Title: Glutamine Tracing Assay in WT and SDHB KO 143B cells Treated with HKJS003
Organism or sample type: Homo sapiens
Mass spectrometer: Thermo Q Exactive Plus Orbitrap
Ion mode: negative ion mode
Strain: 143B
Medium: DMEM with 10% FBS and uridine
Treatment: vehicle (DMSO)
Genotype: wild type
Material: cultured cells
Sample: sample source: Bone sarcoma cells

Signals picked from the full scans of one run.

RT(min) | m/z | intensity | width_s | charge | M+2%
8.59 | 305.045 | 8.6e4 | 9 | - | -
8.59 | 407.000 | 8.0e4 | 11 | - | -
8.59 | 304.061 | 7.8e4 | 7 | - | -
8.59 | 226.084 | 7.5e4 | 6 | - | -
8.59 | 344.081 | 7.2e4 | 3 | - | -
8.59 | 259.095 | 6.6e4 | 18 | - | -
8.59 | 244.120 | 6.2e4 | 4 | - | -
8.59 | 271.132 | 6.1e4 | 4 | - | -
8.59 | 361.997 | 5.5e4 | 14 | - | -
8.60 | 641.158 | 2.3e5 | 11 | 1 | 12
8.60 | 619.176 | 2.2e5 | 10 | 1 | -
8.60 | 613.161 | 1.7e5 | 10 | - | -
8.60 | 614.161 | 1.1e5 | 10 | 1 | -
8.60 | 638.284 | 1.1e5 | 11 | - | -
8.60 | 619.254 | 9.6e4 | 11 | 1 | -
8.60 | 624.192 | 9.4e4 | 9 | 1 | -
8.60 | 604.238 | 9.2e4 | 11 | 1 | -
8.60 | 652.299 | 6.8e4 | 9 | - | -
8.60 | 293.083 | 6.8e4 | 13 | - | -
8.60 | 645.176 | 6.1e4 | 11 | - | -
8.62 | 194.905 | 3.8e5 | 14 | - | -
8.62 | 618.178 | 1.8e5 | 10 | - | -
8.62 | 411.019 | 1.2e5 | 12 | - | -
8.62 | 140.071 | 7.4e4 | 9 | - | -
8.62 | 169.097 | 7.4e4 | 7 | - | -
8.62 | 637.286 | 1.0e5 | 10 | - | -
8.62 | 651.301 | 6.5e4 | 10 | - | -
8.64 | 277.106 | 3.0e5 | 11 | - | -
8.64 | 406.002 | 2.6e5 | 11 | - | -
8.64 | 278.103 | 1.9e5 | 13 | - | -
8.64 | 632.269 | 1.9e5 | 11 | 1 | 26
8.64 | 273.086 | 9.4e4 | 14 | - | -
8.64 | 123.901 | 9.1e4 | 11 | - | -
8.64 | 99.925 | 9.0e4 | 7 | - | -
8.64 | 254.079 | 8.7e4 | 11 | - | -
8.64 | 331.069 | 6.7e4 | 14 | - | -
8.64 | 382.101 | 6.6e4 | 6 | - | -
8.64 | 618.253 | 2.4e5 | 10 | - | -
8.64 | 288.066 | 1.6e5 | 11 | - | -
8.66 | 131.038 | 3.3e5 | 6 | - | -
8.66 | 134.057 | 3.0e5 | 6 | - | -
8.66 | 306.095 | 1.9e5 | 13 | - | -
8.66 | 169.024 | 1.2e5 | 6 | - | -
8.66 | 213.149 | 1.2e5 | 53 | - | -
8.66 | 96.044 | 9.2e4 | 6 | - | -
8.66 | 522.133 | 9.1e4 | 9 | 1 | -
8.66 | 306.106 | 7.0e4 | 7 | - | -
8.66 | 362.994 | 6.6e4 | 11 | - | -
8.66 | 306.053 | 6.3e4 | 4 | - | -
8.69 | 526.150 | 2.1e5 | 7 | - | -
8.69 | 152.051 | 1.9e5 | 11 | - | -
8.69 | 152.119 | 1.5e5 | 11 | - | -
8.69 | 183.970 | 1.3e5 | 8 | - | -
8.69 | 97.110 | 1.2e5 | 11 | - | -
8.69 | 319.088 | 6.0e4 | 11 | - | -
8.69 | 335.075 | 6.0e4 | 9 | - | -
8.69 | 521.133 | 3.4e5 | 7 | - | -
8.69 | 527.147 | 1.2e5 | 10 | 1 | -
8.71 | 117.068 | 1.1e5 | 10 | - | -
8.71 | 360.050 | 1.1e5 | 7 | - | -
8.71 | 248.981 | 9.8e4 | 10 | - | -
8.71 | 75.027 | 8.8e4 | 10 | - | -
8.71 | 227.129 | 7.3e4 | 4 | - | -
8.71 | 543.116 | 7.0e4 | 10 | 1 | -
8.71 | 250.094 | 6.7e4 | 6 | - | -
8.72 | 310.129 | 6.7e4 | 10 | - | -
8.73 | 326.112 | 3.6e5 | 11 | - | -
8.73 | 156.029 | 3.6e5 | 13 | - | -
8.73 | 188.980 | 3.3e5 | 13 | - | -
8.73 | 250.988 | 3.2e5 | 13 | - | -
8.73 | 174.034 | 3.0e5 | 7 | - | -
8.73 | 105.031 | 2.9e5 | 13 | - | -
8.73 | 110.984 | 2.5e5 | 10 | - | -
8.73 | 115.920 | 1.9e5 | 13 | - | -
8.73 | 325.115 | 1.8e5 | 13 | - | -
8.73 | 174.031 | 1.8e5 | 13 | - | -
8.73 | 168.027 | 1.8e5 | 13 | - | -
8.73 | 100.932 | 1.8e5 | 11 | - | -
8.73 | 324.105 | 1.6e5 | 11 | - | -
8.73 | 245.971 | 1.6e5 | 10 | - | -
8.73 | 185.977 | 9.7e4 | 7 | - | -
8.73 | 388.101 | 9.4e4 | 10 | - | -
8.73 | 323.109 | 9.2e4 | 11 | - | -
8.73 | 325.102 | 8.8e4 | 11 | - | -
8.73 | 249.978 | 7.8e4 | 9 | - | -
8.73 | 225.990 | 7.2e4 | 4 | - | -
8.73 | 326.100 | 6.7e4 | 10 | - | -
8.73 | 307.115 | 6.6e4 | 11 | - | -
8.73 | 389.097 | 6.3e4 | 10 | - | -
8.73 | 163.039 | 6.3e4 | 7 | - | -
8.73 | 223.028 | 5.6e4 | 7 | - | -
8.73 | 332.065 | 5.6e4 | 17 | - | -
8.74 | 327.109 | 1.8e5 | 11 | - | -
8.74 | 246.968 | 9.3e4 | 10 | - | -
8.74 | 322.091 | 8.5e4 | 10 | - | -
8.74 | 361.047 | 6.1e4 | 11 | - | -
8.76 | 187.983 | 4.0e5 | 11 | - | -
8.76 | 174.032 | 3.2e5 | 11 | - | -
8.76 | 174.048 | 2.6e5 | 7 | - | -
8.76 | 321.095 | 2.3e5 | 11 | - | -
8.76 | 158.071 | 2.2e5 | 10 | - | -
8.76 | 320.098 | 1.7e5 | 10 | - | -
8.76 | 75.020 | 1.7e5 | 14 | - | -
8.76 | 164.071 | 1.6e5 | 65 | - | -
8.76 | 273.966 | 1.1e5 | 11 | - | -
8.76 | 267.073 | 1.0e5 | 6 | - | -
8.76 | 468.130 | 1.0e5 | 8 | 1 | -
8.76 | 173.966 | 8.3e4 | 6 | - | -
8.76 | 245.079 | 8.3e4 | 4 | - | -
8.76 | 235.083 | 7.7e4 | 6 | - | -
8.76 | 309.132 | 7.3e4 | 10 | - | -
8.76 | 206.991 | 7.2e4 | 6 | - | -
8.76 | 312.121 | 6.7e4 | 6 | - | -
8.76 | 283.095 | 6.0e4 | 6 | - | -
8.76 | 283.131 | 5.6e4 | 6 | - | -
8.78 | 118.032 | 2.2e5 | 14 | - | -
8.78 | 76.003 | 1.5e5 | 13 | - | -
8.78 | 397.115 | 1.4e5 | 8 | - | -
8.78 | 332.123 | 8.3e4 | 8 | - | -
8.78 | 355.033 | 6.6e4 | 8 | - | -
8.78 | 311.296 | 5.6e4 | 4 | - | -
8.81 | 334.129 | 4.0e5 | 10 | - | -
8.81 | 335.126 | 3.7e5 | 8 | 1 | -
8.81 | 119.029 | 1.4e5 | 20 | - | -
8.81 | 329.112 | 1.4e5 | 8 | - | -
8.81 | 227.105 | 1.2e5 | 6 | - | -
8.81 | 254.105 | 7.9e4 | 6 | - | -
8.81 | 333.119 | 7.2e4 | 7 | - | -
8.81 | 221.067 | 7.0e4 | 4 | - | -
8.81 | 223.134 | 6.8e4 | 4 | - | -
8.81 | 252.089 | 6.5e4 | 11 | - | -
8.81 | 290.116 | 6.4e4 | 4 | - | -
8.81 | 254.116 | 6.0e4 | 4 | - | -
8.83 | 216.089 | 4.1e5 | 7 | - | -
8.83 | 161.046 | 3.9e5 | 13 | - | -
8.83 | 173.046 | 3.5e5 | 6 | - | -
8.83 | 213.089 | 3.5e5 | 10 | - | -
8.83 | 184.062 | 3.4e5 | 10 | - | -
8.83 | 116.024 | 3.3e5 | 10 | - | -
8.83 | 201.078 | 3.2e5 | 7 | - | -
8.83 | 158.046 | 3.1e5 | 7 | - | -
8.83 | 150.030 | 2.9e5 | 7 | - | -
8.83 | 123.019 | 2.8e5 | 13 | - | -
8.83 | 94.003 | 2.8e5 | 10 | - | -
8.83 | 135.030 | 2.7e5 | 18 | - | -
8.83 | 164.046 | 2.7e5 | 11 | - | -
8.83 | 178.061 | 2.6e5 | 10 | - | -
8.83 | 200.094 | 2.5e5 | 7 | - | -
8.83 | 183.067 | 2.4e5 | 11 | - | -
8.83 | 211.073 | 2.4e5 | 10 | - | -
8.83 | 138.030 | 2.3e5 | 9 | - | -
8.83 | 117.020 | 2.2e5 | 7 | - | -
8.83 | 89.013 | 2.1e5 | 6 | - | -
8.83 | 212.094 | 2.1e5 | 10 | - | -
8.83 | 115.014 | 2.0e5 | 16 | - | -
8.83 | 107.037 | 1.9e5 | 8 | - | -
8.83 | 164.082 | 1.9e5 | 8 | - | -
8.83 | 142.040 | 1.8e5 | 6 | - | -
8.83 | 159.030 | 1.8e5 | 10 | - | -
8.83 | 230.068 | 1.7e5 | 13 | - | -
8.83 | 199.062 | 1.7e5 | 7 | - | -
8.83 | 143.035 | 1.6e5 | 10 | - | -
8.83 | 172.051 | 1.5e5 | 7 | - | -
8.83 | 98.035 | 1.5e5 | 7 | - | -
8.83 | 169.051 | 1.5e5 | 4 | - | -
8.83 | 137.045 | 1.5e5 | 16 | - | -
8.83 | 135.019 | 1.5e5 | 7 | - | -
8.83 | 176.082 | 1.4e5 | 10 | - | -
8.83 | 188.093 | 1.4e5 | 4 | - | -
8.83 | 176.057 | 1.4e5 | 7 | - | -
8.83 | 79.029 | 1.2e5 | 7 | - | -
8.83 | 220.084 | 1.2e5 | 6 | - | -
8.83 | 162.030 | 1.1e5 | 11 | - | -
8.83 | 218.104 | 1.0e5 | 6 | - | -
8.83 | 330.109 | 9.8e4 | 7 | - | -
8.83 | 182.047 | 9.4e4 | 6 | - | -
8.83 | 96.044 | 9.0e4 | 6 | - | -
8.83 | 199.097 | 8.2e4 | 44 | - | -
8.83 | 271.095 | 7.9e4 | 7 | - | -
8.83 | 242.080 | 7.8e4 | 17 | - | -
8.83 | 273.111 | 7.2e4 | 4 | - | -
8.83 | 245.079 | 7.1e4 | 4 | - | -
8.83 | 243.075 | 6.2e4 | 13 | - | -
8.83 | 293.116 | 6.0e4 | 4 | - | -
8.83 | 242.068 | 5.7e4 | 6 | - | -
8.85 | 104.024 | 9.6e4 | 6 | - | -
8.85 | 117.068 | 8.2e4 | 17 | - | -
8.85 | 235.074 | 6.6e4 | 6 | - | -
8.88 | 300.049 | 4.1e5 | 14 | - | -
8.88 | 119.016 | 3.4e5 | 13 | - | -
8.88 | 103.998 | 1.0e5 | 7 | - | -
8.88 | 116.079 | 9.6e4 | 49 | - | -
8.88 | 226.048 | 7.9e4 | 7 | - | -
8.88 | 138.047 | 7.1e4 | 7 | - | -
8.88 | 411.131 | 7.5e4 | 13 | 1 | -
8.90 | 115.003 | 4.4e5 | 21 | - | -
8.90 | 218.035 | 3.2e5 | 11 | - | -
8.90 | 174.088 | 2.1e5 | 10 | - | -
8.90 | 154.027 | 1.8e5 | 13 | - | -
8.90 | 343.092 | 1.5e5 | 13 | - | -
8.90 | 427.126 | 1.5e5 | 7 | - | -
8.90 | 301.046 | 1.5e5 | 14 | - | -
8.90 | 220.032 | 1.1e5 | 9 | - | -
8.92 | 280.036 | 4.0e5 | 11 | 1 | -
8.92 | 91.043 | 2.6e5 | 11 | - | -
8.92 | 548.192 | 1.6e5 | 11 | - | -
8.92 | 117.009 | 1.0e5 | 6 | - | -
8.92 | 449.108 | 5.9e4 | 11 | - | -
8.92 | 245.055 | 5.7e4 | 9 | - | -
8.95 | 110.043 | 1.6e5 | 40 | - | -
8.95 | 79.029 | 1.1e5 | 9 | - | -
8.95 | 141.030 | 1.1e5 | 11 | - | -
8.95 | 102.018 | 9.2e4 | 24 | - | -
8.97 | 201.078 | 3.9e5 | 14 | - | -
8.97 | 213.089 | 3.7e5 | 26 | - | -
8.97 | 210.078 | 3.6e5 | 29 | - | -
8.97 | 214.073 | 3.4e5 | 30 | - | -
8.97 | 158.046 | 3.3e5 | 29 | - | -
8.97 | 196.062 | 3.1e5 | 27 | - | -
8.97 | 120.019 | 3.0e5 | 19 | - | -
8.97 | 183.067 | 2.9e5 | 29 | - | -
8.97 | 174.067 | 2.7e5 | 14 | - | -
8.97 | 119.060 | 2.7e5 | 29 | - | -
8.97 | 156.056 | 2.7e5 | 14 | - | -
8.97 | 89.013 | 2.7e5 | 14 | - | -
8.97 | 211.073 | 2.5e5 | 14 | - | -
8.97 | 200.094 | 2.5e5 | 30 | - | -
8.97 | 159.030 | 2.4e5 | 19 | - | -
8.97 | 191.057 | 2.3e5 | 19 | - | -
8.97 | 174.078 | 2.1e5 | 29 | - | -
8.97 | 205.073 | 2.1e5 | 27 | - | -
8.97 | 191.093 | 2.1e5 | 14 | - | -
8.97 | 237.089 | 2.0e5 | 4 | - | -
8.97 | 226.073 | 1.9e5 | 4 | - | -
8.97 | 142.040 | 1.8e5 | 29 | - | -
8.97 | 162.078 | 1.8e5 | 7 | - | -
8.97 | 213.078 | 1.7e5 | 43 | - | -
8.97 | 240.089 | 1.7e5 | 4 | - | -
8.97 | 148.062 | 1.5e5 | 7 | - | -
8.97 | 232.084 | 1.5e5 | 4 | - | -
8.97 | 115.029 | 1.4e5 | 21 | - | -
8.97 | 218.104 | 1.3e5 | 7 | - | -
8.97 | 147.055 | 1.3e5 | 16 | - | -
8.97 | 212.057 | 1.3e5 | 6 | - | -
8.97 | 155.045 | 1.2e5 | 40 | - | -
8.97 | 144.019 | 1.1e5 | 6 | - | -
8.97 | 266.116 | 1.1e5 | 4 | - | -
8.97 | 217.083 | 1.0e5 | 13 | - | -
8.97 | 227.068 | 9.8e4 | 4 | - | -
8.97 | 222.078 | 9.8e4 | 7 | 1 | -
8.97 | 123.030 | 9.7e4 | 9 | - | -
8.97 | 220.084 | 9.5e4 | 8 | - | -
8.97 | 192.077 | 9.3e4 | 6 | - | -
8.97 | 219.088 | 9.0e4 | 13 | - | -
8.97 | 231.088 | 8.2e4 | 9 | - | -
8.97 | 149.082 | 8.1e4 | 7 | - | -
8.97 | 96.044 | 8.0e4 | 9 | - | -
8.97 | 273.111 | 7.9e4 | 4 | - | -
8.97 | 278.116 | 7.8e4 | 6 | - | -
8.97 | 141.066 | 7.7e4 | 14 | - | -
8.97 | 256.085 | 7.5e4 | 11 | - | -
8.97 | 95.060 | 7.4e4 | 6 | - | -
8.97 | 240.100 | 7.2e4 | 4 | - | -
8.97 | 335.139 | 7.0e4 | 11 | - | -
8.97 | 231.100 | 6.8e4 | 4 | - | -
8.97 | 285.111 | 6.8e4 | 4 | - | -
8.97 | 241.121 | 6.7e4 | 4 | - | -
8.97 | 268.095 | 6.3e4 | 6 | - | -
8.97 | 296.127 | 6.2e4 | 4 | - | -
8.97 | 242.068 | 5.9e4 | 4 | - | -
8.97 | 174.946 | 5.6e4 | 7 | - | -
9.00 | 191.019 | 2.3e5 | 34 | - | -
9.00 | 269.089 | 6.1e4 | 6 | - | -
9.02 | 178.061 | 2.3e5 | 19 | - | -
9.02 | 200.057 | 2.0e5 | 29 | - | -
9.02 | 132.019 | 1.7e5 | 29 | - | -
9.02 | 272.054 | 1.0e5 | 11 | - | -
9.02 | 233.078 | 8.9e4 | 5 | - | -
9.02 | 87.019 | 8.4e4 | 11 | - | -
9.02 | 190.017 | 7.8e4 | 10 | - | -
9.02 | 229.012 | 7.3e4 | 9 | - | -
9.02 | 141.055 | 7.0e4 | 16 | - | -
9.02 | 247.094 | 6.9e4 | 7 | - | -
9.04 | 175.024 | 3.6e5 | 11 | - | -
9.04 | 259.023 | 2.1e5 | 9 | 1 | -
9.04 | 281.116 | 8.2e4 | 6 | - | -
9.04 | 234.100 | 7.9e4 | 6 | - | -
9.04 | 83.013 | 7.7e4 | 17 | - | -
9.04 | 270.111 | 7.1e4 | 4 | - | -
9.04 | 250.085 | 6.3e4 | 10 | - | -
9.04 | 172.957 | 6.1e4 | 7 | - | -
9.04 | 200.173 | 5.8e4 | 10 | - | -
9.04 | 241.121 | 5.6e4 | 4 | - | -
9.05 | 270.932 | 7.6e4 | 6 | - | -
9.07 | 107.052 | 1.0e5 | 10 | - | -
9.07 | 118.021 | 8.3e4 | 10 | - | -
9.07 | 393.095 | 7.0e4 | 9 | - | -
9.09 | 151.042 | 2.2e5 | 11 | - | -
9.09 | 789.142 | 1.4e5 | 11 | 1 | -
9.09 | 154.050 | 9.3e4 | 13 | - | -
9.09 | 103.998 | 6.7e4 | 16 | - | -
9.10 | 232.010 | 9.7e4 | 10 | - | -
9.10 | 688.998 | 7.0e4 | 16 | - | -
9.11 | 107.037 | 1.5e5 | 7 | - | -
9.11 | 155.036 | 1.3e5 | 19 | - | -
9.11 | 192.017 | 1.2e5 | 11 | - | -
9.11 | 153.030 | 1.0e5 | 13 | - | -
9.11 | 99.008 | 9.7e4 | 39 | - | -
9.11 | 176.057 | 9.6e4 | 29 | - | -
9.11 | 218.104 | 8.0e4 | 6 | - | -
9.11 | 97.003 | 7.0e4 | 6 | - | -
9.14 | 314.042 | 7.1e4 | 13 | - | -
9.14 | 323.029 | 1.9e5 | 14 | 1 | -
9.16 | 304.036 | 1.3e5 | 12 | 2 | -
9.16 | 684.052 | 1.3e5 | 16 | - | -
9.16 | 494.047 | 9.6e4 | 11 | 1 | -
9.16 | 76.038 | 7.5e4 | 6 | - | -
9.16 | 322.045 | 7.0e4 | 11 | - | -
9.17 | 402.995 | 2.4e5 | 7 | - | -
9.17 | 607.022 | 1.6e5 | 10 | - | -
9.17 | 630.060 | 7.1e4 | 17 | - | -
9.17 | 604.059 | 7.1e4 | 10 | 1 | -
9.19 | 706.001 | 2.7e5 | 10 | - | -
9.19 | 707.000 | 2.2e5 | 9 | - | -
9.19 | 755.076 | 1.2e5 | 13 | - | -
9.19 | 103.034 | 9.6e4 | 130 | - | -
9.19 | 182.963 | 8.4e4 | 40 | - | -
9.19 | 141.066 | 8.2e4 | 19 | - | -
9.19 | 156.066 | 7.7e4 | 9 | - | -
9.19 | 94.992 | 6.8e4 | 9 | - | -
9.19 | 139.014 | 6.8e4 | 6 | - | -
9.19 | 509.199 | 1.6e5 | 10 | 1 | -
9.19 | 563.069 | 6.6e4 | 13 | - | -
9.19 | 377.034 | 6.3e4 | 10 | - | -
9.19 | 632.070 | 6.0e4 | 14 | 1 | -
9.21 | 112.050 | 3.7e5 | 49 | - | -
9.21 | 481.167 | 3.0e5 | 10 | 1 | -
9.21 | 614.137 | 2.9e5 | 11 | 1 | 15
9.21 | 495.183 | 2.5e5 | 10 | 1 | -
9.21 | 613.140 | 1.3e5 | 13 | - | -
9.21 | 179.891 | 8.8e4 | 10 | - | -
9.21 | 172.105 | 6.4e4 | 6 | - | -
9.21 | 153.066 | 6.3e4 | 6 | - | -
9.21 | 685.051 | 7.8e4 | 14 | 1 | -
9.23 | 182.996 | 1.7e5 | 23 | - | -
9.23 | 159.102 | 9.9e4 | 59 | - | -
9.23 | 180.899 | 9.8e4 | 9 | - | -
9.23 | 467.151 | 9.6e4 | 10 | - | -
9.23 | 219.007 | 9.3e4 | 23 | - | -
9.24 | 644.030 | 5.7e4 | 17 | 1 | -
9.26 | 269.916 | 3.6e5 | 10 | 1 | -
9.26 | 398.956 | 2.6e5 | 8 | 1 | -
9.26 | 266.922 | 1.9e5 | 11 | - | -
9.26 | 273.038 | 8.8e4 | 19 | - | -
9.26 | 270.914 | 8.4e4 | 10 | - | -
9.26 | 346.894 | 2.9e5 | 7 | 1 | -
9.26 | 286.927 | 1.0e5 | 10 | - | -
9.28 | 258.038 | 2.6e5 | 11 | - | -
9.28 | 399.010 | 1.7e5 | 6 | - | -
9.28 | 178.884 | 1.6e5 | 10 | - | -
9.28 | 147.055 | 1.1e5 | 9 | - | -
9.28 | 267.100 | 1.0e5 | 10 | - | -
9.28 | 117.045 | 9.7e4 | 9 | - | -
9.28 | 116.042 | 9.4e4 | 37 | - | -
9.28 | 108.032 | 9.1e4 | 9 | - | -
9.28 | 180.077 | 8.9e4 | 20 | - | -
9.28 | 153.091 | 7.9e4 | 19 | - | -
9.28 | 196.894 | 7.9e4 | 9 | - | -
9.28 | 207.088 | 7.8e4 | 12 | - | -
9.28 | 123.030 | 7.8e4 | 7 | - | -
9.28 | 227.068 | 7.8e4 | 6 | - | -
9.28 | 126.019 | 7.7e4 | 29 | - | -
9.28 | 249.089 | 7.5e4 | 10 | - | -
9.28 | 140.034 | 6.5e4 | 33 | - | -
9.28 | 268.096 | 6.5e4 | 6 | - | -
9.28 | 83.013 | 6.3e4 | 16 | - | -
9.28 | 239.068 | 6.2e4 | 16 | - | -
9.28 | 254.105 | 6.1e4 | 7 | - | -
9.28 | 231.100 | 6.1e4 | 6 | - | -
9.28 | 229.073 | 5.6e4 | 6 | - | -
9.29 | 246.968 | 1.6e5 | 10 | - | -
9.29 | 320.029 | 1.3e5 | 7 | - | -
9.31 | 328.937 | 2.9e5 | 6 | 1 | -
9.31 | 203.068 | 1.9e5 | 24 | - | -
9.31 | 324.946 | 7.6e4 | 7 | - | -
9.33 | 115.920 | 1.5e5 | 17 | - | -
9.33 | 96.976 | 1.3e5 | 69 | - | -
9.33 | 244.939 | 1.2e5 | 10 | - | -
9.33 | 259.064 | 9.9e4 | 9 | - | -
9.33 | 94.992 | 7.7e4 | 14 | - | -
9.33 | 202.956 | 7.0e4 | 6 | - | -
9.33 | 179.071 | 6.4e4 | 10 | - | -
9.33 | 137.071 | 5.7e4 | 6 | - | -
9.33 | 247.950 | 7.8e4 | 10 | - | -
9.33 | 445.123 | 6.9e4 | 6 | - | -
9.33 | 372.899 | 6.3e4 | 9 | - | -
9.35 | 249.956 | 4.1e5 | 10 | - | -
9.35 | 204.963 | 2.5e5 | 12 | - | -
9.35 | 373.899 | 1.4e5 | 9 | - | -
9.35 | 152.034 | 1.1e5 | 14 | - | -
